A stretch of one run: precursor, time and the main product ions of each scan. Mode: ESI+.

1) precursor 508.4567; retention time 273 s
89.056  0.04, 118.124  0.06,
133.087  0.06, 177.112  0.03,
239.153  0.13, 447.392  0.06,
491.431  1.00, 508.457  0.86

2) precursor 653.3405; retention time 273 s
263.002  0.01, 353.183  0.05,
391.106  0.05, 391.126  0.01,
401.213  0.03, 413.274  0.01,
447.154  0.04, 447.170  0.09,
593.289  0.02, 597.300  0.02,
635.413  0.01, 636.374  0.03,
636.404  0.02, 653.338  1.00

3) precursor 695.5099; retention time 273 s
71.061  0.01, 472.456  0.01,
512.447  0.16, 580.538  0.15,
636.442  0.21, 695.510  1.00

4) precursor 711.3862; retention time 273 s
59.063  0.03, 86.071  0.01,
88.111  0.01, 184.075  0.03,
413.257  0.04, 475.258  0.04,
651.182  0.01, 652.398  0.02,
652.413  0.06, 652.441  0.02,
653.314  0.04, 667.433  0.06,
675.518  0.01, 694.516  0.03,
711.393  1.00

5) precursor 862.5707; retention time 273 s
59.064  0.20, 184.076  0.65,
583.453  0.53, 584.460  0.53,
695.500  0.78, 738.842  1.00,
800.479  0.62, 802.471  0.83,
827.588  0.21, 844.319  0.21,
844.630  0.64

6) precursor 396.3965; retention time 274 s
59.063  0.54, 88.113  0.03,
118.124  0.04, 153.031  0.03,
295.192  0.04, 338.342  0.03,
379.304  0.05, 379.360  0.11,
396.396  1.00

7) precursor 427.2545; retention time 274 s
88.113  0.02, 105.027  0.01,
123.112  0.01, 162.974  0.01,
164.982  0.07, 164.991  0.02,
165.165  0.01, 178.998  0.13,
180.983  0.02, 194.996  0.05,
218.978  0.01, 247.062  0.11,
261.078  0.07, 263.065  0.01,
329.138  0.01, 409.365  0.05,
410.401  0.05, 427.253  1.00

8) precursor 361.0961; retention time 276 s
59.067  0.07, 129.008  0.06,
147.017  0.07, 163.081  0.07,
164.079  0.14, 214.954  0.06,
215.146  0.09, 223.052  0.20,
228.992  0.06, 240.985  0.14,
249.063  0.05, 259.970  0.05,
279.110  0.13, 301.143  0.22,
301.159  0.04, 305.040  0.08,
305.134  0.09, 361.098  1.00

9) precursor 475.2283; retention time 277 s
147.018  0.05, 335.179  0.04,
362.093  0.03, 363.099  0.07,
417.159  0.08, 418.163  0.27,
419.164  1.00, 475.225  0.73

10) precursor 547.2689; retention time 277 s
59.064  0.08, 74.096  0.01,
74.102  0.01, 157.141  0.01,
413.259  0.04, 512.461  0.03,
530.324  0.03, 547.270  1.00

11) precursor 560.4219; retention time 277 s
88.112  0.16, 385.350  0.01,
525.427  0.04, 542.474  0.03,
543.467  0.03, 558.628  0.05,
560.424  1.00

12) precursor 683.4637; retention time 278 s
510.186  0.09, 511.191  0.14,
566.252  0.06, 567.253  0.17,
621.314  0.04, 622.309  0.19,
623.316  1.00, 683.464  0.23

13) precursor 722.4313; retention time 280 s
102.128  0.25, 509.183  0.08,
565.248  0.06, 621.310  1.00,
722.424  0.77

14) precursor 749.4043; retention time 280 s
87.055  0.08, 129.101  0.48,
184.072  0.06, 509.181  0.02,
621.302  0.02, 621.324  0.04,
622.324  0.02, 643.291  0.23,
708.239  0.03, 749.404  1.00

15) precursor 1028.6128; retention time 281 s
509.185  0.03, 565.248  0.07,
621.310  1.00, 638.335  0.47,
1028.615  0.18

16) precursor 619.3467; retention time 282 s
474.309  0.46, 509.192  0.95,
565.258  1.00, 601.441  0.26

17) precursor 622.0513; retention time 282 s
215.143  0.05, 223.052  0.21,
224.055  0.10, 271.205  0.11,
272.209  0.13, 279.115  0.18,
280.118  0.14, 335.178  0.16,
336.181  0.19, 398.064  0.06,
433.152  0.05, 434.157  0.07,
453.124  0.17, 454.127  0.30,
509.185  0.50, 510.189  1.00,
565.248  0.20, 566.250  0.87

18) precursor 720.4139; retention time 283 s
99.094  0.01, 100.112  0.07,
184.073  0.06, 185.076  0.01,
509.173  0.01, 621.316  0.07,
660.244  0.01, 720.414  1.00

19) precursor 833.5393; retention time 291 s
219.173  0.16, 324.120  0.02,
380.183  0.04, 414.270  0.03,
442.298  0.03, 486.231  0.02,
542.286  0.07, 598.347  0.10,
704.390  0.04, 760.455  0.11,
816.516  0.43, 833.546  1.00

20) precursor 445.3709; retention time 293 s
85.101  0.04, 97.103  0.04,
111.045  0.04, 137.060  0.10,
175.110  0.04, 221.155  0.07,
277.215  0.06, 385.353  0.11,
399.359  0.08, 403.365  0.17,
410.357  0.05, 410.375  0.07,
417.369  0.17, 427.349  0.08,
428.354  0.09, 428.375  0.07,
428.394  0.05, 445.367  1.00

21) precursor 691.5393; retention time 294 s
184.073  0.11, 301.140  0.31,
413.267  1.00, 691.539  0.46

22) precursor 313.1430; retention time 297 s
65.041  0.05, 91.054  0.72,
121.027  0.04, 149.022  1.00,
205.083  0.19, 205.109  0.04,
239.061  0.08, 296.156  0.04,
296.202  0.03, 296.225  0.03,
313.145  0.51

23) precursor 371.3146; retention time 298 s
59.064  0.40, 71.087  0.06,
101.060  0.09, 111.047  0.14,
129.053  0.72, 147.069  0.07,
166.954  0.10, 241.173  0.06,
241.187  0.03, 259.194  0.21,
268.267  0.03, 268.966  0.03,
336.337  0.07, 354.347  0.21,
354.372  0.44, 355.067  0.07,
371.319  1.00

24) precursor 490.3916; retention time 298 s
59.066  0.03, 83.090  0.05,
88.116  0.02, 99.094  0.01,
100.113  0.25, 318.120  0.05,
430.374  0.03, 431.351  0.02,
490.395  1.00

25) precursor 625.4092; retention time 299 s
59.062  0.01, 105.069  0.07,
519.349  0.01, 572.462  0.02,
590.505  0.02, 625.417  1.00

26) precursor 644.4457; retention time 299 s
105.073  0.09, 213.101  0.07,
227.123  0.04, 295.228  0.04,
459.282  0.11, 489.440  0.05,
506.348  0.05, 507.347  0.11,
507.371  0.07, 507.487  0.04,
609.492  0.17, 609.536  0.06,
627.418  1.00, 627.476  0.09,
644.442  0.78

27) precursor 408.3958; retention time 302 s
71.087  0.03, 113.131  0.03,
149.023  1.00, 167.033  0.16,
261.150  0.06, 279.159  0.15,
357.750  0.04, 391.282  0.96,
408.390  0.03

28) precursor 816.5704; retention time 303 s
184.074  0.09, 196.146  0.01,
557.539  0.02, 697.505  0.01,
697.536  0.03, 698.515  0.02,
698.535  0.02, 756.523  0.02,
758.527  0.01, 758.573  0.23,
781.555  0.01, 785.557  0.02,
798.570  0.03, 799.574  0.03,
816.579  1.00

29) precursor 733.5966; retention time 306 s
184.073  0.24, 675.544  1.00,
733.597  0.19

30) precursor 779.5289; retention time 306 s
184.073  0.03, 514.459  0.11,
638.450  0.23, 697.525  0.79,
779.530  1.00

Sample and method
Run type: pooled QC
Method: reversed-phase LC-MS positive mode QTOF
Dataset: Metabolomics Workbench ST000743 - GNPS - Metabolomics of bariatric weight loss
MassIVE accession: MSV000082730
